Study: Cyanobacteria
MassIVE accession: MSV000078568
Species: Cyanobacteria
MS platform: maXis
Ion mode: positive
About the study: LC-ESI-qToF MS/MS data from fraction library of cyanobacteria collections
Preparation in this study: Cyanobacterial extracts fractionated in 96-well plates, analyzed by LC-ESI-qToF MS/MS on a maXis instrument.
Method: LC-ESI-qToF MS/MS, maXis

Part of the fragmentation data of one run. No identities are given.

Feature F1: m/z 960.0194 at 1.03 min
dominant (over 20%)	179.0174,187.0044,197.0775,354.7516,395.4797,461.3764,603.9422,625.9208,632.8854,663.8846,732.7371,801.6978,802.5826,818.6166,877.7285,957.9913

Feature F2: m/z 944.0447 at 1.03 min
dominant (over 20%)	481.4799,499.7629,528.5032,790.7536,799.8394,809.6169,815.2039,842.3294,864.5893,880.8383

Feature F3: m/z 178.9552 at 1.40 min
dominant (over 20%)	101.0023
intermediate (5 to 20%)	55.0037,97.9914,98.9896,102.0053,102.9972,107.9943,116.0108,117.0009,118.9984,119.9991,127.9324,134.9549,137.9986,139.9634,140.0089,147.0036,169.0503

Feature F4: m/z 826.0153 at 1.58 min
dominant (over 20%)	158.9666,219.0663,263.9044,269.9517,272.9879,359.9044,377.9017,471.9160,562.9785,576.9554,581.9416,583.9313,657.0251,672.9846,690.9862,710.7579,734.8379,823.0220

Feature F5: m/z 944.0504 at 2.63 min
dominant (over 20%)	217.0828,275.0552,349.0488,379.1736,437.0391,489.8923,500.4669,506.1054,580.8211,611.1629,661.9123,682.4095,710.1707,717.5079,731.0951,768.9639,771.8914,889.1435

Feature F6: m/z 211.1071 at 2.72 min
dominant (over 20%)	95.0460,105.0666,107.0875,111.0275,121.0630,145.0098,149.0595,149.0945,164.0539,165.0929,167.0700,169.1325,180.0985,183.0320,187.0328,187.0573,209.0769,209.1142

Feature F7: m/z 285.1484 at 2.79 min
dominant (over 20%)	105.0706,131.0850,133.0624,137.0958,139.0714,147.0780,149.0587,167.0695,173.0964,175.0720,191.1081,205.0871,219.0996,220.1037,237.1142,283.1134,283.1531,283.1667

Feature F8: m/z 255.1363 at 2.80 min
dominant (over 20%)	107.0483,109.1005,139.1113,147.0851,151.0723,161.0600,163.0763,177.0854,178.9487,181.0970,191.0668,193.0845,207.0995,209.0771,209.1192,237.1071,253.1035,253.1410

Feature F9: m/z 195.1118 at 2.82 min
dominant (over 20%)	95.0860,109.0996,121.0993,123.0802,123.1151,137.0937,149.0555,151.0739,151.1099,167.0686,179.1058
intermediate (5 to 20%)	124.0338,124.9931,138.0477,143.0514,146.0517,148.0183,164.0411

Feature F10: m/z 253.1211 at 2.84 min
dominant (over 20%)	109.0984,119.0473,119.0820,137.0990,153.0181,162.0609,177.0882,182.0745,187.1073,191.0694,205.0832,207.0945,209.0811,223.1286,235.0936,235.1326,251.1246,251.1627

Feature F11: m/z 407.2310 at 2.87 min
dominant (over 20%)	109.0624,113.0579,149.0580,153.0573,157.0643,165.0903,195.0995,223.1302,237.1101,241.1039,245.1121,251.1044,299.1253,343.1536,355.1862,391.2161,405.1448,405.1899

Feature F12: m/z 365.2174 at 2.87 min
dominant (over 20%)	121.0641,135.0771,145.1003,149.0935,161.0951,191.0704,195.1002,196.0981,203.1022,209.0802,209.1193,211.1396,273.1435,285.1337,317.1349,345.1716,363.1443,363.1752

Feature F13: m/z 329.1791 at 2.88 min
dominant (over 20%)	145.1091,147.0794,155.1046,157.0543,193.1137,211.0640,223.0598,225.1128,235.0965,247.1321,263.1284,264.1382,270.1426,281.0994,293.1468,311.1432,327.1385,327.1740

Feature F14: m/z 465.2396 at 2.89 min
dominant (over 20%)	187.1141,221.1152,231.1016,237.1080,249.1069,263.0886,291.1207,295.1187,319.1487,333.1288,363.1428,420.1665,421.1748,445.1747,447.1987,448.2004,449.2063,463.1931

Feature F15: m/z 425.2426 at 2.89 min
dominant (over 20%)	117.0687,143.0720,149.0944,169.0554,179.0709,181.0812,195.1028,199.1071,215.1068,223.1290,231.0968,251.1372,277.1004,389.1905,391.2174,405.1857,407.2031,423.1964

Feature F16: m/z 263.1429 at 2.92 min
dominant (over 20%)	116.0503,121.0969,135.0778,137.0579,155.1075,173.0645,177.0917,179.1080,192.1024,201.0851,207.1006,215.1024,217.0927,225.1371,231.1405,245.1456,261.1172,261.1306

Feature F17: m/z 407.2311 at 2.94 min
dominant (over 20%)	107.0495,143.0672,161.0982,163.0775,189.0890,193.1172,217.0814,223.1331,237.1058,243.1006,247.1330,303.1501,345.1681,361.1562,389.1954,391.2079,405.1531,405.1855

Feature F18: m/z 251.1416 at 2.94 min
dominant (over 20%)	105.0011,105.0705,107.0255,119.0841,163.1144,187.1116,189.0885,191.1018,193.1196,197.0532,205.0811,206.0852,207.0999,209.0948,233.1174,235.1311,249.1065,249.1433

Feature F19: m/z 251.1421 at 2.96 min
dominant (over 20%)	117.0692,119.0829,143.0869,153.1263,157.1032,165.0546,179.1062,193.1174,203.1078,205.0878,207.0696,208.1415,231.1177,233.1182,233.1491,235.1320,249.1080,249.1435

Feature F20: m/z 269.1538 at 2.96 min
dominant (over 20%)	193.1186,221.1184,223.1293,267.1189
intermediate (5 to 20%)	105.0699,131.0832,133.0640,135.0788,137.0579,163.0730,177.0899,179.1075,194.1289,203.0684,205.0855,223.0589,251.1246,267.1591

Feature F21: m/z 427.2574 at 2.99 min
dominant (over 20%)	113.0639,143.0828,149.0959,194.1200,223.1294,227.0925,231.1333,309.1479,325.1590,351.1789,369.1774,381.1884,407.2024,425.2137
intermediate (5 to 20%)	173.0970,217.0811,269.1364,361.1563

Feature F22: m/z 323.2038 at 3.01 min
dominant (over 20%)	145.1007,177.0919,189.1298,193.0513,213.1298,217.1208,231.1363,241.1217,259.1319,261.1482,275.1963,277.1457,277.1768,289.1769,303.1600,307.1465,321.1315,321.1628

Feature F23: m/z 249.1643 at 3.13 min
dominant (over 20%)	147.0785,157.0993,161.0961,175.1093,185.1174,247.0909,247.1280
intermediate (5 to 20%)	117.0710,121.0638,129.0727,139.1134,143.0828,145.1032,155.1071,162.0970,186.1200,203.1052,229.1063

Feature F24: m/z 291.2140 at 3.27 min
dominant (over 20%)	121.0637,131.0824,160.1322,161.0948,165.0900,199.1503,215.1388,233.1099,247.1328,273.2165,289.1802
intermediate (5 to 20%)	109.0619,185.0933,205.0831,243.1745,248.1437,249.1397,289.1397

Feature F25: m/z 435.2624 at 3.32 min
dominant (over 20%)	233.1107,433.2182
intermediate (5 to 20%)	155.0984,223.1299,234.1159,247.1288,253.1398,289.1448,347.1475,348.1421,353.2278,357.1647,373.1971,387.1741,389.1916,415.2052,417.2271,418.2279

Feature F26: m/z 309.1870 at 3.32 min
dominant (over 20%)	133.0631,147.1161,153.0905,233.1127,247.1333,249.1470,261.1860,263.1581,265.1410,307.1516,307.1883
intermediate (5 to 20%)	119.0844,149.0922,161.1005,175.1084,177.0874,271.1712,307.2234

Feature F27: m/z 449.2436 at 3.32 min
dominant (over 20%)	155.1064,161.0959,193.0892,219.0972,233.1119,262.1155,267.1538,301.1405,303.1547,317.1361,321.1684,347.1481,365.1495,401.1541,403.1733,431.2054,447.1976,447.2848

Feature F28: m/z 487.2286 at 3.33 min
dominant (over 20%)	139.0011,233.1128,381.7120,407.2038,485.1786,485.2261
intermediate (5 to 20%)	145.1021,179.0400,223.1350,239.1415,249.1465,279.1209,287.1142,295.1898,309.1722,339.1742,392.1595,408.2082

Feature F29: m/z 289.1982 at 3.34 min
dominant (over 20%)	121.1015,181.1195,195.1376,223.1308,247.1309,269.1727,273.1861
intermediate (5 to 20%)	119.0846,125.0586,146.1181,159.0780,159.1170,161.0925,205.1192,224.1351,241.1422,242.1477,245.1514

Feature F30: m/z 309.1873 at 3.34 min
dominant (over 20%)	133.0724,147.1191,163.0748,201.1184,227.1437,233.1107,234.1163,245.1201,247.1316,263.1284,263.1596,265.1417,279.1939,291.1928,293.1767,307.1263,307.1528,307.1878

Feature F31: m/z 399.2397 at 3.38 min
dominant (over 20%)	133.1025,157.1020,159.0786,193.1194,199.1382,223.1292,235.1289,243.1735,297.1804,303.1615,309.1789,311.1805,315.1967,321.1663,349.1977,367.2093,396.2387,397.2343

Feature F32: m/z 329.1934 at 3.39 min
dominant (over 20%)	97.0659,111.0423,129.0729,153.0560,155.1039,219.0970,221.1117,229.1246,235.1300,239.0681,251.1283,263.1274,263.1620,265.1297,265.1823,281.1314,291.1555,327.1747

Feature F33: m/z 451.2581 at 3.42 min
dominant (over 20%)	223.1277,317.1342,449.2141
intermediate (5 to 20%)	123.0430,135.0420,167.0690,219.1004,235.0923,269.1357,291.1170,301.1392,307.1163,333.1270,337.2428,363.1399,403.1701,417.2189,433.2110

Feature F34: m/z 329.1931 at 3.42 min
dominant (over 20%)	133.0671,135.1221,157.0980,168.0905,169.1163,177.1253,189.1242,230.1589,235.1318,237.1489,247.0630,253.1427,263.1270,267.1034,281.1390,286.1013,291.1577,327.1749

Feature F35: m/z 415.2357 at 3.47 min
dominant (over 20%)	137.0577,151.0772,175.0733,187.0736,224.0955,233.1181,247.1504,263.1662,285.1371,287.1606,296.1504,297.1852,315.1941,333.2044,369.1681,381.1986,412.2350,413.1979

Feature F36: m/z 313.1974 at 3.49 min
dominant (over 20%)	95.0840,109.0631,121.0658,133.0629,135.0800,161.0961,165.0878,203.1422,221.1514,223.1306,229.1209,231.1333,233.1115,247.1296,249.1478,265.1404,267.1213,311.1622

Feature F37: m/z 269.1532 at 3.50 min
dominant (over 20%)	221.1124,223.1293,267.1576
intermediate (5 to 20%)	109.1005,121.0248,143.9286,169.1239,175.1162,177.0895,179.1021,203.1025,205.0914,217.1341,222.1176,223.8326,224.1364,233.0752,249.1452

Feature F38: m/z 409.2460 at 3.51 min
dominant (over 20%)	223.1291,389.1906,407.2030
intermediate (5 to 20%)	209.1145,219.0614,221.0779,233.0752,295.1503,333.1672,347.1824,363.1774,364.1762,365.1913,390.1931,391.2077,393.2247,394.2246
minor (up to 5%)	373.1943

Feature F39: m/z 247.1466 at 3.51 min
dominant (over 20%)	109.1000,129.0683,131.0831,133.1012,135.0418,145.0985,164.0692,165.1287,166.0608,183.1061,185.0784,187.1106,200.0961,213.1268,214.0981,231.1310,243.0908,245.1005

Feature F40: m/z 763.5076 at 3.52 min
dominant (over 20%)	393.2244
intermediate (5 to 20%)	347.1821,375.2142,377.2302,379.2425,391.2063,394.2268,395.2338,409.2186
minor (up to 5%)	205.0827,347.2172,348.1854,363.1747,378.2297,392.2122,407.2031,410.2212,411.2346

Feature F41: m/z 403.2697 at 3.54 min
dominant (over 20%)	133.1044,135.1138,137.0977,151.0759,155.1028,177.0897,199.1314,223.1297,235.1650,247.1314,277.2119,305.2431,335.2180,349.1994,351.2127,353.2353,389.1946,401.2268

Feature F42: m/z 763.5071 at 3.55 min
dominant (over 20%)	393.2242,394.2267,409.2173
intermediate (5 to 20%)	205.0822,347.1819,348.1842,363.1742,375.2109,377.2274,379.2436,389.1912,391.2074,395.2365,407.2035,410.2211,411.2325
minor (up to 5%)	223.1302,392.2106

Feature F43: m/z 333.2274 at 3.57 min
dominant (over 20%)	145.1008,151.0737,177.0915,197.0990,247.1682,271.1672,273.1836,287.1623,289.1791,290.1810,291.1908,313.1816,315.1981,331.1490,331.1847
intermediate (5 to 20%)	135.0802,155.1052,161.0565

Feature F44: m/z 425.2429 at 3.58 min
dominant (over 20%)	223.1302,237.0724,249.1447,277.1396,307.1506,333.1650,379.1711,423.2696
intermediate (5 to 20%)	224.1334,278.1491,293.1689,321.1664,347.1843,351.1763,405.1917,407.2042,423.1958,423.2340

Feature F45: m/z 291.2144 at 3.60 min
dominant (over 20%)	117.0695,135.0773,159.1153,160.1331,163.1143,179.1055,223.1312,247.1278,255.1741,261.1804,273.1828,273.2147,289.1391,289.1789
intermediate (5 to 20%)	109.1007,158.1135,231.1769,243.1693

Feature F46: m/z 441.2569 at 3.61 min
dominant (over 20%)	139.0336,180.1143,223.1285,229.0772,233.1146,239.1272,277.1424,333.1649,350.1732,357.2075,375.2093,377.2261,378.2251,393.1878,438.2536,439.1721,439.2307,439.2626

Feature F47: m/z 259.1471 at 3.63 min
dominant (over 20%)	93.0689,132.0857,135.1139,155.1064,159.0859,166.1607,169.0746,169.1245,181.1241,184.0563,198.0743,201.1485,211.1326,212.1282,214.1211,221.1313,257.0984,257.2512

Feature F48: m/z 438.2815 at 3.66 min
dominant (over 20%)	175.1153,223.1308,231.1341,259.1271,303.1544,305.1731,306.1760,349.1586,417.2231,419.2364,435.2349,436.2344
intermediate (5 to 20%)	192.1137,193.0900,269.1318,333.1971,347.1832,393.2306

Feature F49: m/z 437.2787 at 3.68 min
dominant (over 20%)	275.1619,291.1156,309.1298,347.1797,349.1600,419.2319,435.2302
intermediate (5 to 20%)	139.1144,205.0775,231.1321,233.1137,265.1427,273.1734,277.1367,279.1476,306.1377,306.1758,371.1784

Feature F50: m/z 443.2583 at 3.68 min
dominant (over 20%)	223.1287,253.1341,441.2399
intermediate (5 to 20%)	109.1036,117.0667,135.1242,137.0976,181.1072,191.1042,233.1449,249.1452,261.1105,280.1441,309.1709,375.2202,395.2135,440.2157,440.2559

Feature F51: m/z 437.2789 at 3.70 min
dominant (over 20%)	291.1189,331.1529,349.1609,419.2372,435.2331
intermediate (5 to 20%)	133.0985,153.0501,163.1120,201.1276,205.1133,223.1328,261.1070,262.1162,305.1701,323.1932,417.2254,420.2401,434.2147

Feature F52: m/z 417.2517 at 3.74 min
dominant (over 20%)	119.0843,149.0955,157.1020,163.1076,193.1232,227.1606,231.1579,235.1257,279.1562,291.1204,351.2106,355.1862,355.2203,356.1913,369.2029,371.1836,399.2105,415.2084

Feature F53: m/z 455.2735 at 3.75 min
dominant (over 20%)	223.1276,373.1949,375.2137,453.2407
intermediate (5 to 20%)	221.0782,226.1667,233.1152,237.1429,247.1377,257.1063,265.1132,279.1497,295.1585,365.1627,376.2196,407.2007,452.2257,453.1885

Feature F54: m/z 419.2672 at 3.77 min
dominant (over 20%)	417.2224
intermediate (5 to 20%)	178.0974,285.1490,319.2279,355.2207,371.1805,401.2280
minor (up to 5%)	135.0810,221.1179,233.1103,291.1915,303.1559,309.1697,331.1511,351.2137,373.2339,374.2023,400.2116

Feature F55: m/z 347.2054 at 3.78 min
dominant (over 20%)	345.1656
intermediate (5 to 20%)	99.0480,135.0756,147.0838,167.0828,175.0336,185.0836,186.0758,199.1456,209.1361,229.0568,239.1680,247.1328,275.1617,285.1507,299.1992,331.1885,345.2387

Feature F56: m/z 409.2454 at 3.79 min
dominant (over 20%)	163.0719,167.0674,223.1286,249.1457,265.1400,273.1897,295.1494,305.1718,349.1981,365.1924,377.2257,393.2241,394.2287,407.2006
intermediate (5 to 20%)	223.0883,279.1568,320.1913,329.1736

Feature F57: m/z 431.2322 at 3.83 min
dominant (over 20%)	131.0849,147.0817,155.1052,233.1166,261.1077,273.1107,289.1788,291.1193,305.1352,315.1558,316.1942,329.1395,345.1624,359.1458,373.2076,415.2119,424.3432,429.1891

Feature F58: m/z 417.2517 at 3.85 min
dominant (over 20%)	135.0779,161.0977,189.0864,201.0858,209.0843,245.1153,274.1510,291.1166,305.1320,331.1470,351.2107,356.1938,356.2280,371.1807,373.1949,375.2211,415.2071
intermediate (5 to 20%)	399.2146

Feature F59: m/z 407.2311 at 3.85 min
dominant (over 20%)	223.1282,235.1279,279.1549,295.1499,319.1863,361.1630,389.1941,391.2118,393.2240,405.1883,405.2606
intermediate (5 to 20%)	151.0722,159.1110,223.0941,239.1184,250.1563,251.1266,347.1775

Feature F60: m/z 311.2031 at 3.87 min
dominant (over 20%)	107.0861,135.9559,137.0600,151.0085,184.0773,197.2153,202.1334,205.1036,229.1240,233.1128,249.1496,265.1493,267.1584,271.1304,272.1316,272.9923,301.1959,309.1658
